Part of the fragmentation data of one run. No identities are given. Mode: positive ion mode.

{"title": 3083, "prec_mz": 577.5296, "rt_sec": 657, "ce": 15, "mz": [132.074,192.924,221.789,236.880,265.797,294.150,343.025,346.110,380.716,388.834,397.139,415.678,426.831,441.699,452.317,464.813,495.426,502.485,502.702,512.089,532.254,532.518,547.511,562.195,562.446,562.996,564.671,577.528], "intensity": [0.17,0.16,0.16,0.16,0.18,0.16,0.16,0.21,0.18,0.15,0.17,0.16,0.17,0.17,0.21,0.18,0.15,0.20,0.16,0.15,0.16,0.25,0.19,0.21,0.17,0.19,0.20,1.00]}

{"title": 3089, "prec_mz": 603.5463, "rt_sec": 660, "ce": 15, "mz": [80.927,84.964,129.968,163.073,171.786,176.229,188.842,211.992,249.766,267.768,282.149,285.063,314.868,331.095,331.204,357.257,360.166,426.376,447.273,463.395,513.613,517.206,524.507,549.419,551.296,569.514,586.153,603.547], "intensity": [0.11,0.13,0.11,0.12,0.12,0.12,0.27,0.12,0.20,0.13,0.14,0.11,0.11,0.15,0.11,0.11,0.11,0.14,0.28,0.16,0.11,0.25,0.10,0.11,0.14,0.25,0.15,1.00]}

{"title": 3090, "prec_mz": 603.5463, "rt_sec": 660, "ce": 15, "mz": [95.089,96.092,154.122,175.910,221.107,245.851,250.266,252.273,264.255,265.108,276.107,279.159,283.994,320.249,350.814,352.799,373.147,373.234,378.217,405.854,451.760,473.026,534.360,563.312,576.537,588.031,589.033,603.548], "intensity": [0.20,0.16,0.12,0.14,0.14,0.17,0.14,0.30,0.14,0.50,0.17,0.14,0.26,0.11,0.12,0.12,0.18,0.15,0.14,0.31,0.12,0.12,0.11,0.11,0.12,0.13,0.32,1.00]}

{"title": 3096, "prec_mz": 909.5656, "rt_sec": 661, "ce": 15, "mz": [85.081,164.958,183.166,196.870,200.990,203.072,235.997,282.148,283.026,334.029,345.695,390.031,494.411,512.460,514.828,628.544,629.555,634.446,649.527,650.537,704.561,746.900,752.192,763.914,766.333,897.202,901.734,909.568], "intensity": [0.11,0.10,0.08,0.13,0.09,0.10,0.10,0.08,0.79,0.09,0.10,0.13,0.10,0.08,0.08,0.09,0.08,0.10,0.34,0.10,0.12,0.08,0.10,0.09,0.09,0.09,0.12,1.00]}

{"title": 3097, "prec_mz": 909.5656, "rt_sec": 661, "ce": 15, "mz": [141.874,198.089,265.009,280.087,283.025,284.030,289.731,442.324,481.583,509.338,543.165,564.638,573.905,597.689,626.202,627.536,627.556,649.526,649.539,650.530,676.632,719.714,720.033,728.880,860.645,888.831,899.266,909.561], "intensity": [0.06,0.06,0.04,0.04,1.00,0.14,0.05,0.07,0.06,0.07,0.05,0.05,0.05,0.08,0.04,0.09,0.08,0.15,0.06,0.09,0.11,0.06,0.05,0.06,0.06,0.06,0.05,0.66]}

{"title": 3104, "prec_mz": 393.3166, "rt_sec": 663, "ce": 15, "mz": [111.963,141.885,158.090,178.199,183.041,183.806,227.794,230.263,234.976,249.201,252.287,268.054,276.132,283.341,285.830,286.969,289.033,290.252,298.350,324.776,330.665,335.308,353.095,359.201,376.301,384.337,391.050,393.318], "intensity": [0.30,0.14,0.19,0.16,0.24,0.23,0.24,0.28,0.14,0.30,0.17,0.15,0.21,0.43,0.24,0.21,0.15,0.24,0.30,0.24,0.22,1.00,0.17,0.22,0.28,0.82,0.29,0.84]}

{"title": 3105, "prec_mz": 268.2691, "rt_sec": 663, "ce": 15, "mz": [68.952,99.049,109.102,142.082,143.947,149.026,164.066,210.191,216.785,219.051,229.110,252.182,258.938,268.270], "intensity": [0.06,0.11,0.10,0.08,0.06,0.06,0.07,0.07,0.08,0.23,0.07,0.08,0.07,1.00]}

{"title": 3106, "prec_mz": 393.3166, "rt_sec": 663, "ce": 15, "mz": [95.088,119.955,136.066,137.135,139.088,145.102,149.030,152.082,165.074,167.122,199.071,245.075,245.267,248.162,254.752,266.194,268.271,269.760,290.251,327.316,335.313,375.231,376.267,383.732,384.245,393.318], "intensity": [0.13,0.18,0.24,0.16,0.18,0.18,0.12,0.16,0.25,0.14,0.21,0.13,0.16,0.16,0.95,0.23,0.81,0.24,0.25,0.12,0.93,0.29,0.15,0.17,0.12,1.00]}

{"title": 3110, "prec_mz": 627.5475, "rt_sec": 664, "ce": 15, "mz": [91.057,105.073,117.071,131.091,137.037,143.089,145.104,149.138,156.198,157.106,171.121,183.121,203.183,203.194,209.882,237.928,272.877,290.982,341.312,342.316,343.321,369.305,384.367,424.493,529.400,534.776,572.025,627.547], "intensity": [0.08,0.13,0.04,0.03,0.03,0.02,0.02,0.02,0.02,0.03,0.03,0.04,0.04,0.02,0.02,0.02,0.02,0.02,0.54,0.13,0.05,0.02,0.04,0.02,0.02,0.03,0.02,1.00]}

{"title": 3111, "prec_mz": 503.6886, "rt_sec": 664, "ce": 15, "mz": [72.048,88.021,129.959,130.090,132.052,136.064,141.070,197.019,226.827,229.090,232.087,233.029,235.969,241.201,243.124,261.131,262.129,271.309,277.005,312.066,393.843,397.288,420.033,428.043,429.769,436.158,463.439,469.304], "intensity": [0.13,0.20,0.28,0.12,0.39,1.00,0.29,0.15,0.11,0.16,0.14,0.17,0.22,0.13,0.14,0.99,0.13,0.20,0.12,0.30,0.15,0.27,0.11,0.21,0.35,0.17,0.13,0.19]}

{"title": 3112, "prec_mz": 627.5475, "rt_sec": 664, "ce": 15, "mz": [67.056,91.058,95.088,105.073,109.105,119.089,133.104,141.129,145.103,147.124,162.143,163.152,169.104,173.137,175.146,197.132,199.151,201.168,203.183,269.235,339.299,341.313,341.666,342.316,395.322,594.308,627.545,627.556], "intensity": [0.03,0.02,0.04,0.04,0.04,0.06,0.04,0.02,0.03,0.03,0.02,0.02,0.02,0.03,0.02,0.02,0.02,0.02,0.04,0.03,0.03,0.66,0.03,0.12,0.05,0.02,1.00,0.33]}

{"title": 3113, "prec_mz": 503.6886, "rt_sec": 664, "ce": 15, "mz": [73.956,89.061,95.088,114.040,136.065,137.068,144.054,160.066,206.951,215.133,232.173,241.124,261.134,262.137,263.136,294.901,316.392,323.090,328.841,330.070,336.283,342.093,374.700,410.045,428.051,438.887,489.073,501.378], "intensity": [0.12,0.07,0.17,0.08,0.18,0.06,0.06,0.17,0.06,0.11,0.20,0.26,1.00,0.26,0.09,0.08,0.09,0.07,0.11,0.10,0.11,0.06,0.10,0.06,0.12,0.08,0.11,0.06]}

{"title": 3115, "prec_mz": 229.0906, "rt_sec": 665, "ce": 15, "mz": [53.030,55.961,59.978,61.999,65.905,74.033,78.933,110.043,110.969,117.957,119.087,122.898,123.046,128.970,131.042,132.076,149.124,151.044,158.014,160.081,176.819,180.074,189.111,203.196,220.825,222.968,223.053,229.092], "intensity": [0.11,0.18,0.17,0.15,0.08,0.07,0.09,0.09,0.12,0.07,0.10,0.07,0.09,0.09,0.08,0.08,0.07,1.00,0.08,0.18,0.07,0.09,0.12,0.10,0.10,0.09,0.10,0.28]}

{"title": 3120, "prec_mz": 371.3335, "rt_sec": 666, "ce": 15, "mz": [56.057,60.052,71.984,110.995,123.121,126.107,131.918,139.951,139.978,158.813,162.951,165.194,205.811,227.216,229.002,249.997,253.043,254.255,265.911,268.272,269.271,277.055,295.189,333.687,338.158,339.829,345.687,348.999], "intensity": [0.05,0.05,0.07,0.05,0.05,0.08,0.06,0.05,0.04,0.05,0.05,0.07,0.06,0.05,0.06,0.07,0.05,0.08,0.08,1.00,0.32,0.05,0.05,0.05,0.05,0.08,0.05,0.08]}

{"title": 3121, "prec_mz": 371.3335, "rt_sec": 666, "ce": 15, "mz": [61.953,95.086,112.090,119.086,127.063,145.006,171.125,192.829,223.059,229.883,237.007,248.787,254.182,254.253,255.263,266.730,268.269,268.847,269.271,270.156,272.129,275.749,277.822,279.017,306.316,314.197,321.948,339.918], "intensity": [0.04,0.04,0.07,0.02,0.10,0.04,0.02,0.03,0.04,0.05,0.04,0.02,0.03,0.08,0.04,0.07,1.00,0.06,0.13,0.02,0.04,0.05,0.03,0.04,0.02,0.04,0.03,0.04]}

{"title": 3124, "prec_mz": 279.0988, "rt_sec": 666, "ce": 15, "mz": [55.086,87.898,98.924,121.029,128.031,129.074,147.038,153.075,155.085,167.974,171.039,173.053,183.036,200.831,200.922,201.052,201.186,202.037,202.053,202.060,203.060,204.229,227.932,241.836,247.150,255.145,265.138,279.098], "intensity": [0.03,0.06,0.03,0.03,0.05,0.05,0.07,0.07,0.09,0.15,0.07,0.14,0.03,0.07,0.04,1.00,0.04,0.04,0.24,0.19,0.08,0.03,0.07,0.03,0.07,0.03,0.13,0.68]}

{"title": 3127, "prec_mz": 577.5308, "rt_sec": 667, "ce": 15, "mz": [57.061,73.924,75.054,88.905,115.959,123.119,146.881,171.865,189.076,196.802,205.934,227.001,230.893,278.181,279.762,284.853,298.880,336.351,338.248,401.737,435.777,492.113,516.139,516.214,534.251,555.854,558.488,577.528], "intensity": [0.14,0.29,0.12,0.21,0.14,0.17,0.12,0.15,0.13,0.16,0.12,0.19,0.13,0.14,0.49,0.14,0.13,0.15,0.21,0.14,0.14,0.15,0.18,0.16,0.12,0.15,0.12,1.00]}

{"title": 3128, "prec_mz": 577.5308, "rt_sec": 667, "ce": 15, "mz": [75.003,81.070,82.073,83.089,98.987,125.842,132.026,135.138,193.233,212.798,247.247,335.800,390.028,405.244,406.337,427.824,437.225,509.798,516.788,525.224,529.752,535.371,538.414,545.752,559.506,563.504,564.932,577.533], "intensity": [0.10,0.08,0.10,0.14,0.17,0.18,0.13,0.13,0.19,0.09,0.12,0.12,0.11,0.08,0.23,0.24,0.12,0.31,0.10,0.09,0.09,0.08,0.11,0.10,0.08,0.08,0.11,1.00]}

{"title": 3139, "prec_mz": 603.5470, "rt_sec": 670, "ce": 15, "mz": [71.976,78.045,95.087,128.090,136.171,171.862,189.172,205.023,209.121,263.281,311.727,314.245,315.977,375.759,395.950,414.422,419.510,440.818,467.516,478.839,515.344,521.060,542.890,545.739,573.682,578.156,582.561,603.545], "intensity": [0.14,0.07,0.11,0.12,0.07,0.11,0.08,0.10,0.10,0.07,0.07,0.10,0.09,0.12,0.14,0.07,0.10,0.08,0.07,0.08,0.10,0.09,0.12,0.08,0.09,0.08,0.07,1.00]}

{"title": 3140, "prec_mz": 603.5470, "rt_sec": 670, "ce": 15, "mz": [81.072,85.106,95.087,110.109,123.121,151.111,151.831,196.009,264.271,271.099,282.286,337.195,341.092,366.834,367.303,388.225,397.809,415.256,433.369,490.457,493.046,500.807,500.982,509.106,519.399,561.250,564.963,603.546], "intensity": [0.15,0.04,0.04,0.04,0.08,0.04,0.09,0.03,0.04,0.03,0.05,0.04,0.06,0.07,0.05,0.05,0.04,0.10,0.05,0.04,0.04,0.07,0.06,0.03,0.06,0.05,0.04,1.00]}

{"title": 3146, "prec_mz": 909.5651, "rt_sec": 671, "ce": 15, "mz": [82.023,121.988,123.925,283.024,284.030,305.057,340.714,343.824,363.716,434.351,443.272,461.968,463.829,627.546,629.553,637.809,649.534,650.529,651.552,696.768,703.634,723.562,741.307,762.014,855.998,883.423,888.611,909.570], "intensity": [0.09,0.05,0.05,0.77,0.11,0.06,0.05,0.05,0.06,0.08,0.05,0.06,0.07,0.08,0.06,0.09,0.26,0.14,0.06,0.07,0.06,0.11,0.05,0.08,0.09,0.07,0.07,1.00]}

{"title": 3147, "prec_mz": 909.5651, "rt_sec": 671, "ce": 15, "mz": [57.981,132.092,283.026,284.026,299.701,301.097,332.192,341.310,447.665,458.357,478.813,482.063,528.194,538.088,586.479,620.471,627.548,628.550,649.530,650.538,651.540,679.900,680.826,711.435,829.599,886.689,901.528,909.566], "intensity": [0.06,0.05,0.99,0.15,0.07,0.06,0.05,0.19,0.05,0.05,0.05,0.07,0.07,0.06,0.05,0.05,0.11,0.14,0.29,0.16,0.07,0.06,0.06,0.05,0.05,0.05,0.08,1.00]}

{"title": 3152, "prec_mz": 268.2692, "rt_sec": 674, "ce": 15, "mz": [50.906,77.074,81.898,86.864,89.096,105.850,111.143,121.104,133.839,147.842,153.135,157.184,162.133,174.894,174.959,181.221,183.776,188.124,214.785,215.208,221.048,221.919,225.261,231.169,243.293,248.197,265.291,268.269], "intensity": [0.27,0.65,0.31,0.62,0.41,0.53,0.24,0.27,0.37,0.38,0.35,0.31,0.34,0.34,0.29,0.48,0.41,0.38,0.30,0.43,0.32,0.76,0.28,0.28,0.34,0.33,0.27,1.00]}

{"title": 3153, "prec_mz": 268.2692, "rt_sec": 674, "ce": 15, "mz": [92.054,108.070,120.111,123.046,140.120,151.044,155.988,158.130,168.143,173.102,210.071,239.748,240.241,241.270,252.191,254.900], "intensity": [0.17,0.20,0.67,0.42,0.24,0.42,0.18,0.28,0.16,1.00,0.33,0.37,0.75,0.26,0.45,0.36]}

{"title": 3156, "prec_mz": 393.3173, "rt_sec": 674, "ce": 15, "mz": [55.047,101.135,126.055,147.109,209.137,256.718,266.874,275.128,276.265,277.948,278.108,280.775,285.198,290.250,291.252,294.145,294.699,322.210,334.375,335.300,335.315,340.327,344.300,351.971,377.381,380.240,387.411,393.316], "intensity": [0.09,0.10,0.26,0.09,0.15,0.27,0.13,0.10,0.21,0.15,0.11,0.10,0.17,0.76,0.36,0.18,0.12,0.14,0.14,0.14,0.56,0.22,0.10,0.18,0.29,0.12,0.18,1.00]}

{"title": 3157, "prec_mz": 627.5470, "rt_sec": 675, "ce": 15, "mz": [91.056,93.073,95.088,96.093,105.074,109.104,117.073,119.089,129.068,131.089,133.104,143.090,157.104,159.122,161.135,171.120,177.164,203.184,204.188,244.220,255.832,269.233,341.312,341.754,342.318,343.319,395.323,627.548], "intensity": [0.05,0.02,0.02,0.01,0.02,0.01,0.02,0.04,0.01,0.03,0.02,0.01,0.02,0.01,0.01,0.02,0.01,0.05,0.01,0.01,0.01,0.03,0.48,0.01,0.15,0.02,0.04,1.00]}

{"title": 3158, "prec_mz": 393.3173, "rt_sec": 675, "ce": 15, "mz": [126.053,126.058,149.026,165.138,176.113,176.197,192.160,215.151,231.176,251.152,254.967,269.274,287.720,290.253,290.771,291.250,293.208,301.876,303.271,329.314,335.308,335.406,336.305,336.314,337.316,364.962,393.317], "intensity": [0.06,0.19,0.65,0.08,0.14,0.14,0.23,0.12,0.18,0.11,0.31,0.28,0.11,0.51,0.09,0.11,0.12,0.19,0.13,0.10,1.00,0.10,0.11,0.10,0.08,0.12,0.63]}

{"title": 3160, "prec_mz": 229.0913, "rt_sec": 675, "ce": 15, "mz": [55.981,57.913,63.998,64.889,66.013,69.891,77.040,78.018,78.044,88.909,105.035,118.870,122.137,137.917,151.044,152.047,161.098,167.965,179.880,182.077,193.949,195.934,200.025,204.188,210.096,211.776,218.965,223.129], "intensity": [0.24,0.09,0.08,0.27,0.14,0.16,0.11,0.15,0.13,0.07,0.24,0.13,0.07,0.09,1.00,0.19,0.12,0.09,0.15,0.08,0.09,0.13,0.13,0.23,0.08,0.09,0.10,0.31]}

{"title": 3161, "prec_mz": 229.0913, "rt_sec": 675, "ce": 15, "mz": [59.058,68.981,85.113,85.947,95.053,96.021,104.049,131.089,141.107,151.042,151.187,152.047,154.078,168.058,175.089,175.814,180.208,194.855,196.115,214.090,214.924], "intensity": [0.04,0.05,0.05,0.05,0.09,0.06,0.09,0.04,0.06,1.00,0.14,0.05,0.09,0.04,0.14,0.07,0.05,0.10,0.10,0.04,0.04]}

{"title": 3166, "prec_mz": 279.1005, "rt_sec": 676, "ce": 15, "mz": [59.942,66.990,72.964,77.088,110.108,124.900,126.911,129.069,131.052,131.909,132.013,151.001,164.993,165.888,173.055,175.855,183.039,191.942,201.051,202.053,218.223,222.232,228.252,234.113,245.731,253.892,264.109,279.100], "intensity": [0.06,0.07,0.08,0.05,0.08,0.07,0.05,0.06,0.05,0.07,0.05,0.06,0.06,0.06,0.17,0.08,0.05,0.07,1.00,0.23,0.07,0.05,0.10,0.07,0.07,0.07,0.07,0.21]}

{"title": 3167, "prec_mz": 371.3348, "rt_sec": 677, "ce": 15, "mz": [91.008,123.060,192.139,198.796,229.865,251.798,254.045,256.235,268.269,269.261,269.274,306.173,314.271,326.901,330.363,337.223,344.739,345.977,352.705,354.127,361.798,365.352], "intensity": [0.02,0.04,0.03,0.04,0.03,0.03,0.05,0.03,1.00,0.04,0.14,0.02,0.02,0.03,0.12,0.03,0.02,0.09,0.09,0.04,0.08,0.02]}

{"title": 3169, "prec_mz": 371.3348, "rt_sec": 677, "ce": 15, "mz": [67.056,103.023,132.109,184.085,221.110,268.006,268.271,269.268,269.275,270.044,270.283,320.675], "intensity": [0.03,0.02,0.04,0.03,0.02,0.02,1.00,0.12,0.15,0.04,0.14,0.04]}

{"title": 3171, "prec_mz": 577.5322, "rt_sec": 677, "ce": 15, "mz": [95.867,109.102,122.040,127.909,186.193,192.955,235.997,243.899,247.247,252.097,285.901,335.800,342.029,364.298,364.392,406.825,462.044,477.304,478.712,487.135,487.682,490.387,514.798,516.928,517.580,547.355,556.187,577.525], "intensity": [0.14,0.11,0.10,0.11,0.10,0.16,0.11,0.23,0.14,0.11,0.10,0.11,0.15,0.12,0.12,0.25,0.12,0.11,0.15,0.12,0.12,0.14,0.11,0.19,0.12,0.11,0.18,1.00]}

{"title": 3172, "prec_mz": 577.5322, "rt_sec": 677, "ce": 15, "mz": [50.047,138.068,187.101,197.244,256.830,265.963,307.318,347.847,350.951,354.694,397.408,416.685,435.282,454.092,466.224,471.498,494.358,496.925,498.089,507.292,518.975,531.389,537.725,538.670,549.636,570.708,577.525,577.537], "intensity": [0.17,0.08,0.10,0.07,0.08,0.11,0.14,0.09,0.21,0.08,0.09,0.09,0.09,0.17,0.07,0.11,0.14,0.14,0.21,0.16,0.10,0.26,0.16,0.10,0.08,0.10,1.00,0.90]}

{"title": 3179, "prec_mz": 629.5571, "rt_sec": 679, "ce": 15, "mz": [80.883,91.056,95.089,96.998,105.917,107.089,119.087,126.975,147.119,149.031,177.115,181.228,206.950,328.695,339.024,341.310,342.316,344.316,352.331,387.375,389.369,429.723,444.264,455.488,456.139,490.938,561.037,629.561], "intensity": [0.06,0.10,0.07,0.07,0.05,0.08,0.08,0.07,0.07,0.06,0.08,0.06,0.12,0.06,0.06,0.17,0.28,0.08,0.07,0.06,0.11,0.06,0.06,0.10,0.06,0.06,0.06,1.00]}

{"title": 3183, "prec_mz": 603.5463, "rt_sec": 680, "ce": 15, "mz": [81.073,117.117,119.091,119.947,194.842,208.812,211.754,235.144,250.813,284.003,293.066,299.164,300.970,316.370,392.833,409.206,409.327,427.842,428.383,442.973,454.274,489.255,493.454,502.715,517.811,522.235,580.898,603.546], "intensity": [0.12,0.05,0.06,0.08,0.06,0.06,0.08,0.06,0.07,0.08,0.08,0.06,0.07,0.07,0.06,0.05,0.06,0.06,0.05,0.06,0.06,0.08,0.06,0.06,0.10,0.06,0.07,1.00]}

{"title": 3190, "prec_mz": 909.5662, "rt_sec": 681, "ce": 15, "mz": [203.059,218.899,283.024,288.864,300.351,326.209,341.314,423.507,461.514,464.192,475.235,523.828,531.741,609.518,628.552,644.497,649.527,649.538,650.519,650.532,666.593,710.516,719.156,755.775,785.839,834.527,886.715,909.565], "intensity": [0.04,0.04,0.73,0.05,0.04,0.04,0.11,0.05,0.04,0.07,0.05,0.04,0.04,0.04,0.06,0.11,0.20,0.08,0.04,0.15,0.04,0.04,0.04,0.06,0.06,0.05,0.04,1.00]}

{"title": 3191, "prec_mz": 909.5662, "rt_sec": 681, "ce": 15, "mz": [120.969,185.047,192.115,265.014,283.024,341.311,413.194,426.346,484.517,492.366,546.083,552.620,557.481,589.769,627.544,628.550,629.552,643.919,645.140,649.530,650.507,650.533,651.534,690.557,829.773,887.387,897.313,909.564], "intensity": [0.05,0.08,0.03,0.05,0.88,0.07,0.03,0.05,0.08,0.05,0.05,0.04,0.04,0.05,0.18,0.09,0.04,0.07,0.04,0.37,0.08,0.26,0.14,0.03,0.04,0.04,0.05,1.00]}

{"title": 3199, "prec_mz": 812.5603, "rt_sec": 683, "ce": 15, "mz": [64.950,72.000,85.923,188.788,223.176,250.296,287.245,289.693,318.350,332.671,341.310,342.319,471.694,474.798,492.058,581.541,594.019,615.630,627.547,628.545,628.556,643.339,690.290,718.952,754.784,772.049,778.503,790.559], "intensity": [0.09,0.08,0.05,0.06,0.09,0.05,0.09,0.06,0.06,0.06,0.10,0.07,0.06,0.08,0.05,0.08,0.07,0.06,1.00,0.21,0.07,0.05,0.11,0.06,0.06,0.05,0.05,0.09]}

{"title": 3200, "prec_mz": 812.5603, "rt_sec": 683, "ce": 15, "mz": [95.089,105.073,116.923,119.092,159.121,219.122,269.233,289.035,289.831,295.234,307.786,341.313,342.323,350.704,402.116,526.322,569.236,605.317,609.106,627.546,628.549,629.556,630.563,649.807,749.252,755.201,804.519,812.550], "intensity": [0.06,0.07,0.08,0.05,0.06,0.05,0.11,0.06,0.05,0.05,0.07,0.28,0.07,0.07,0.05,0.06,0.06,0.05,0.05,1.00,0.38,0.20,0.13,0.07,0.09,0.06,0.06,0.05]}

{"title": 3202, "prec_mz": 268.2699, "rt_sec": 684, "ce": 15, "mz": [55.009,64.885,65.988,82.114,82.958,89.991,96.028,97.888,108.042,110.965,152.984,153.025,163.081,176.006,183.801,195.803,205.844,205.854,208.895,211.931,223.987,225.800,231.146,240.234,241.875,251.784,254.789,263.177], "intensity": [0.39,0.41,0.35,0.35,0.36,0.40,0.53,0.35,1.00,0.41,0.44,0.40,0.36,0.44,0.46,0.41,0.70,0.42,0.56,0.37,0.37,0.46,0.52,0.54,0.41,0.50,0.40,0.45]}

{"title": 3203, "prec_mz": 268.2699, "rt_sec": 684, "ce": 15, "mz": [53.013,77.040,83.105,102.136,129.070,129.073,132.011,139.076,141.174,144.060,170.099,177.098,189.993,195.057,209.046,211.194,222.909,224.113,225.071,225.079,226.254,247.297,248.863,251.766,254.178,268.269], "intensity": [0.25,0.18,0.12,0.16,0.15,0.32,0.19,0.16,0.30,0.14,0.14,0.68,0.14,0.42,0.16,0.25,0.15,0.22,0.15,0.16,0.22,0.14,0.15,0.31,0.21,1.00]}

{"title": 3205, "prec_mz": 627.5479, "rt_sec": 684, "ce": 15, "mz": [67.057,79.056,81.072,91.056,93.072,95.085,105.072,109.103,117.073,119.089,129.074,131.089,133.104,134.110,145.106,157.104,171.120,185.136,225.171,269.231,318.282,339.302,341.312,342.315,343.314,395.324,395.382,627.547], "intensity": [0.04,0.01,0.03,0.03,0.02,0.01,0.02,0.02,0.02,0.02,0.03,0.02,0.02,0.01,0.02,0.03,0.02,0.02,0.01,0.02,0.01,0.02,0.36,0.11,0.02,0.01,0.02,1.00]}

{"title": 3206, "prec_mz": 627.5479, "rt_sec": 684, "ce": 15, "mz": [81.073,91.056,93.073,95.088,105.071,117.073,119.088,123.119,131.089,132.094,133.105,147.123,175.151,185.133,189.169,200.155,203.182,216.183,269.230,285.285,325.257,341.312,342.315,342.323,343.270,395.329,533.426,627.548], "intensity": [0.03,0.06,0.02,0.03,0.02,0.03,0.07,0.01,0.05,0.02,0.03,0.01,0.02,0.02,0.01,0.02,0.05,0.02,0.03,0.02,0.01,0.55,0.10,0.03,0.01,0.05,0.01,1.00]}

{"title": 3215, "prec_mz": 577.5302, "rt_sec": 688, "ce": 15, "mz": [69.071,105.054,121.103,136.155,159.921,184.103,190.113,205.123,239.961,255.173,287.346,297.268,328.183,335.195,339.275,348.751,374.410,397.304,398.448,428.970,436.768,458.367,487.307,510.264,541.289,543.599,573.178,577.532], "intensity": [0.09,0.08,0.10,0.10,0.11,0.13,0.09,0.09,0.14,0.11,0.08,0.16,0.09,0.09,0.09,0.10,0.13,0.09,0.11,0.09,0.09,0.10,0.11,0.09,0.11,0.11,0.12,1.00]}

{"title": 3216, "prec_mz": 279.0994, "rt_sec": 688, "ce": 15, "mz": [77.040,82.054,91.057,95.008,110.070,123.006,128.068,155.088,170.021,170.202,171.042,173.054,180.112,184.045,185.201,187.161,189.072,201.050,201.055,202.056,202.061,212.020,217.967,219.959,251.069,251.141,268.026,279.099], "intensity": [0.13,0.09,0.15,0.10,0.06,0.10,0.10,0.09,0.04,0.05,0.19,0.52,0.15,0.05,0.04,0.09,0.04,1.00,0.21,0.10,0.09,0.06,0.10,0.12,0.06,0.04,0.11,0.83]}

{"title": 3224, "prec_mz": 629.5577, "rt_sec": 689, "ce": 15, "mz": [95.088,102.037,105.074,109.103,133.103,137.087,145.105,147.121,157.104,175.154,203.185,270.238,285.281,289.255,308.720,341.313,342.314,343.312,346.289,396.329,465.296,470.679,477.255,519.795,525.760,591.673,592.747,629.560], "intensity": [0.06,0.05,0.06,0.04,0.05,0.04,0.05,0.04,0.04,0.04,0.04,0.05,0.04,0.05,0.04,0.25,0.46,0.04,0.04,0.06,0.06,0.04,0.05,0.04,0.04,0.04,0.04,1.00]}

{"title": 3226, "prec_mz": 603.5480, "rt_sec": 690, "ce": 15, "mz": [83.087,94.908,109.103,146.107,147.123,153.177,155.037,156.983,178.172,202.257,208.235,211.067,217.131,221.279,257.931,285.283,336.691,365.894,371.662,460.932,498.802,523.043,526.638,562.145,568.334,582.742,597.129,603.547], "intensity": [0.04,0.04,0.04,0.04,0.06,0.05,0.04,0.04,0.05,0.04,0.04,0.04,0.05,0.04,0.08,0.04,0.05,0.04,0.04,0.04,0.04,0.04,0.06,0.04,0.04,0.04,0.04,1.00]}

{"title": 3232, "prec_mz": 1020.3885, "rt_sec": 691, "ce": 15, "mz": [99.032,136.063,219.826,325.269,411.316,428.045,437.388,448.970,513.381,514.384,515.383,545.631,561.937,640.513,676.341,688.263,730.401,748.320,777.749,782.752,889.302,925.535,927.563,942.231,946.126,950.119,971.260,1020.396], "intensity": [0.05,0.05,0.06,0.07,0.13,0.15,0.05,0.05,1.00,0.34,0.11,0.08,0.07,0.05,0.05,0.05,0.06,0.10,0.05,0.06,0.05,0.06,0.05,0.05,0.08,0.06,0.05,0.55]}

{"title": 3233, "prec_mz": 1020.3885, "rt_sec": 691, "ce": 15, "mz": [136.064,159.063,261.131,270.100,273.801,303.906,313.954,394.186,411.316,412.313,428.045,430.050,503.825,508.012,513.385,514.386,515.374,515.389,625.279,720.459,775.750,776.863,811.842,815.503,906.322,932.772,940.116,1020.384], "intensity": [0.16,0.05,0.07,0.05,0.04,0.05,0.05,0.11,0.07,0.05,0.36,0.06,0.04,0.04,1.00,0.41,0.05,0.15,0.06,0.06,0.05,0.04,0.04,0.07,0.06,0.04,0.04,0.57]}

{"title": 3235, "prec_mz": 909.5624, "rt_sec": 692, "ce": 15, "mz": [78.925,82.970,203.057,232.284,258.035,283.025,284.025,290.229,319.846,341.311,342.319,346.981,357.226,439.509,471.275,585.705,627.548,649.530,650.524,650.538,788.468,795.368,810.219,810.551,812.545,861.169,867.483,909.562], "intensity": [0.03,0.04,0.04,0.04,0.03,0.45,0.04,0.03,0.04,0.04,0.04,0.03,0.05,0.03,0.03,0.05,0.06,0.15,0.06,0.10,0.05,0.03,0.05,0.04,0.03,0.04,0.04,1.00]}

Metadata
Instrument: Waters SYNAPT G2-S
